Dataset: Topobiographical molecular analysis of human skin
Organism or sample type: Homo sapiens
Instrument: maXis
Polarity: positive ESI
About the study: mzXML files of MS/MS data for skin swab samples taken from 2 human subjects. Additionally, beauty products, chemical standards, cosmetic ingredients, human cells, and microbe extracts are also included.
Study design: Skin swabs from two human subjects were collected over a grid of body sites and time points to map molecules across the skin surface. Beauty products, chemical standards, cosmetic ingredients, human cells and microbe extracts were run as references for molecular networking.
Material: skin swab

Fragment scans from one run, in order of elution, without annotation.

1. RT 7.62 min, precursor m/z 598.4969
idx|m/e|norm. int.
1|593.4440|7
2|582.4676|35
3|581.4615|100
4|549.4151|7
5|493.4086|11
6|480.8036|8
7|426.3429|7
8|424.3133|7
9|421.8474|7
10|411.2892|8
11|398.3214|7
12|387.3553|7
13|371.2276|16
14|369.2708|7
15|343.3134|9
16|339.2838|7
17|335.2209|8
18|310.1649|8
19|309.1901|12
20|301.2168|10
21|299.2934|7
22|281.2039|7
23|265.1577|10
24|255.2602|7
25|239.2346|13
26|229.1642|7
27|225.1432|7
28|221.1418|11
29|211.2396|7
30|199.1346|7
31|198.0476|8
32|189.0124|7
33|177.1127|16
34|176.1017|8
35|134.0901|7
36|133.0875|23

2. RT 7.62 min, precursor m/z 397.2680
idx|m/e|norm. int.
1|395.3637|12
2|395.2808|40
3|381.3545|7
4|372.2023|7
5|370.1938|6
6|369.1924|9
7|368.2063|7
8|367.1967|21
9|361.3089|10
10|354.1890|10
11|353.3244|6
12|351.1778|8
13|349.1803|12
14|333.1750|11
15|331.1814|28
16|317.3055|9
17|315.1656|11
18|314.1706|6
19|313.1649|9
20|255.2761|5
21|215.0574|7
22|199.1711|6
23|191.2163|7
24|173.0127|5
25|156.9848|6
26|155.1798|6
27|154.9859|6
28|151.1464|8
29|149.1366|6
30|146.9933|5
31|127.1522|6
32|126.9861|5
33|123.1169|5
34|116.9857|9
35|108.0733|10
36|107.0700|100

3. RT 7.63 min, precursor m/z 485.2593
idx|m/e|norm. int.
1|485.2523|100
2|483.3653|7
3|482.3681|7
4|470.3568|2
5|469.3535|2
6|459.2109|1
7|444.2195|2
8|443.2299|4
9|442.2325|7
10|441.2242|13
11|435.2892|1
12|419.1729|1
13|412.3705|1
14|407.3996|1
15|405.3610|2
16|339.2845|2
17|337.2807|2
18|335.3359|1
19|313.2721|3
20|301.3008|1
21|280.2778|1
22|231.1195|2
23|215.1293|1
24|214.1128|2
25|213.1126|4
26|205.0670|1
27|195.1179|1
28|193.1622|1
29|142.9408|3
30|141.1126|1
31|133.0837|1
32|127.1110|1
33|123.0488|1
34|115.0733|1
35|113.0955|1
36|111.0862|1

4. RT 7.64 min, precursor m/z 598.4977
idx|m/e|norm. int.
1|598.4901|100
2|595.5090|4
3|595.4260|5
4|592.9257|5
5|583.4689|6
6|583.4103|6
7|582.4699|20
8|581.6949|4
9|581.4617|53
10|559.3671|5
11|537.4388|5
12|480.8125|5
13|474.2391|4
14|385.7956|4
15|372.2359|6
16|371.2308|5
17|343.3232|8
18|311.2971|5
19|309.1916|8
20|299.2904|7
21|283.2680|4
22|244.1520|4
23|225.2565|4
24|221.1407|5
25|219.1281|4
26|199.1206|5
27|183.1169|6
28|177.1137|5
29|175.0953|5
30|141.1116|6
31|133.0860|4
32|127.1482|4
33|119.0852|4
34|117.9597|4
35|117.0895|6
36|89.0594|4

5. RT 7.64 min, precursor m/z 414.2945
idx|m/e|norm. int.
1|412.3605|18
2|412.3154|7
3|411.3614|9
4|411.1078|7
5|408.2267|6
6|399.3269|15
7|398.2659|6
8|397.2610|12
9|390.2148|6
10|371.3472|9
11|353.3231|9
12|339.2955|6
13|318.3058|28
14|317.3061|100
15|303.2330|9
16|298.2773|6
17|284.1588|6
18|273.2166|8
19|270.2409|6
20|251.1917|6
21|245.1938|6
22|239.1256|6
23|237.2338|7
24|212.1044|6
25|201.1344|7
26|193.1649|6
27|187.0270|36
28|177.1110|7
29|149.0226|6
30|144.0911|6
31|133.0997|7
32|117.0918|18
33|116.0329|6
34|113.1344|6
35|107.0703|43
36|95.0852|7

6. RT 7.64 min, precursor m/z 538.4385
idx|m/e|norm. int.
1|538.4316|28
2|536.4333|9
3|535.3717|18
4|524.0106|7
5|523.4114|8
6|522.4095|8
7|521.4052|36
8|497.2017|7
9|472.1977|9
10|455.1739|10
11|417.0833|6
12|407.3594|6
13|407.1628|6
14|337.2661|11
15|327.2008|17
16|313.2751|6
17|299.2930|6
18|285.2669|12
19|284.2682|35
20|283.2638|100
21|283.1777|11
22|262.1835|6
23|256.1409|6
24|239.1465|7
25|213.0552|8
26|212.2550|8
27|211.1240|6
28|153.0934|9
29|142.1171|6
30|133.0884|7
31|131.0935|8
32|124.1163|6
33|121.1005|7
34|121.0611|11
35|119.0786|6
36|111.1182|9

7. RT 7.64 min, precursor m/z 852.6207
idx|m/e|norm. int.
1|852.6088|100
2|850.5549|2
3|849.6628|7
4|849.5282|2
5|848.6636|10
6|846.7994|2
7|757.5515|3
8|757.5168|2
9|752.5073|2
10|675.9763|2
11|552.3549|1
12|551.5095|1
13|495.3327|2
14|493.2037|2
15|475.2078|2
16|442.2273|2
17|441.2259|13
18|419.2379|3
19|390.2563|3
20|373.2656|2
21|357.2292|2
22|340.2910|4
23|339.2885|1
24|331.2176|2
25|313.2057|2
26|295.1957|2
27|250.2064|2
28|245.9914|1
29|231.1960|3
30|193.0544|1
31|181.1287|1
32|175.9909|1
33|175.1594|2
34|173.1539|2
35|131.0980|2
36|115.1095|1

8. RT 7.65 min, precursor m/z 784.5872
idx|m/e|norm. int.
1|781.5182|10
2|781.4894|8
3|768.5627|9
4|767.5480|30
5|764.5154|12
6|573.2625|10
7|556.3102|8
8|555.3681|8
9|443.2261|8
10|442.2319|14
11|441.3575|11
12|441.2251|27
13|436.7629|11
14|339.2845|8
15|312.2905|10
16|310.2812|19
17|309.2793|100
18|309.1924|12
19|294.2234|9
20|291.2199|9
21|266.1678|8
22|258.0759|8
23|227.2122|10
24|221.1398|8
25|219.1281|12
26|217.1314|11
27|191.1437|9
28|186.1072|9
29|175.1084|13
30|161.1319|10
31|133.0837|18
32|119.9872|8
33|111.1134|8
34|107.0726|10
35|97.0982|10
36|96.0880|8

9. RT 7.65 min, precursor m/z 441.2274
idx|m/e|norm. int.
1|441.2263|100
2|439.3189|11
3|423.3649|10
4|421.3176|3
5|405.3513|3
6|361.3254|3
7|338.2672|3
8|332.2245|3
9|285.2552|4
10|277.2108|3
11|245.2312|4
12|229.1252|3
13|219.1752|4
14|217.1968|4
15|206.1442|3
16|203.1829|4
17|191.1806|2
18|190.1676|2
19|188.1285|8
20|183.1760|2
21|175.1464|3
22|173.1147|3
23|161.1337|2
24|151.0982|5
25|147.1151|3
26|142.9360|2
27|141.1140|2
28|135.1142|6
29|133.1009|3
30|128.0654|2
31|125.0995|3
32|123.1171|4
33|121.1014|4
34|109.1045|4
35|107.0866|6
36|97.1040|2

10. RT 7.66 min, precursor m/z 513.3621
idx|m/e|norm. int.
1|511.3315|42
2|510.4345|36
3|494.4122|80
4|493.4110|100
5|456.3194|38
6|455.3099|66
7|429.3042|23
8|397.2844|18
9|381.2758|27
10|372.2593|22
11|371.2568|66
12|355.2596|23
13|354.2499|62
14|353.2448|43
15|348.2187|17
16|313.9581|18
17|311.2393|25
18|304.1892|19
19|299.2964|38
20|284.1808|40
21|283.1734|66
22|264.8007|16
23|261.1832|17
24|255.2722|16
25|239.2354|33
26|221.1428|28
27|203.1041|16
28|184.1811|19
29|178.1166|17
30|177.1116|26
31|177.0918|16
32|137.0624|20
33|133.0855|58
34|111.1176|20
35|109.1003|23
36|95.0869|17

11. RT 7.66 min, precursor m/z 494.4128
idx|m/e|norm. int.
1|492.4651|8
2|479.4226|11
3|477.3822|25
4|471.1980|8
5|459.3558|8
6|458.3697|6
7|457.3733|11
8|439.3531|7
9|430.2268|6
10|409.2998|6
11|381.2725|9
12|315.2769|6
13|315.2346|6
14|287.1965|6
15|285.2154|7
16|284.2657|21
17|283.2631|100
18|275.2447|6
19|239.1450|6
20|231.2073|6
21|227.2113|6
22|220.1151|6
23|210.1865|12
24|207.1134|6
25|177.1111|6
26|177.0898|6
27|162.9850|6
28|160.9729|6
29|143.1068|12
30|139.1160|7
31|135.0819|6
32|133.0872|13
33|109.1014|6
34|106.0731|6
35|97.0648|6
36|91.0517|6

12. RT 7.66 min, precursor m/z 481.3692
idx|m/e|norm. int.
1|481.3623|100
2|479.4050|6
3|479.3415|15
4|479.2364|4
5|478.4132|5
6|478.3455|10
7|467.7927|6
8|462.3947|5
9|458.1890|7
10|445.3809|6
11|441.2263|8
12|420.2971|6
13|411.3266|4
14|384.3365|5
15|383.3173|4
16|307.1577|6
17|293.1808|6
18|284.2656|4
19|283.2632|5
20|245.0755|5
21|244.2204|6
22|239.1423|5
23|229.1944|5
24|227.2032|7
25|221.1398|6
26|189.1627|6
27|183.1007|6
28|145.1263|6
29|106.0751|6
30|99.0390|6
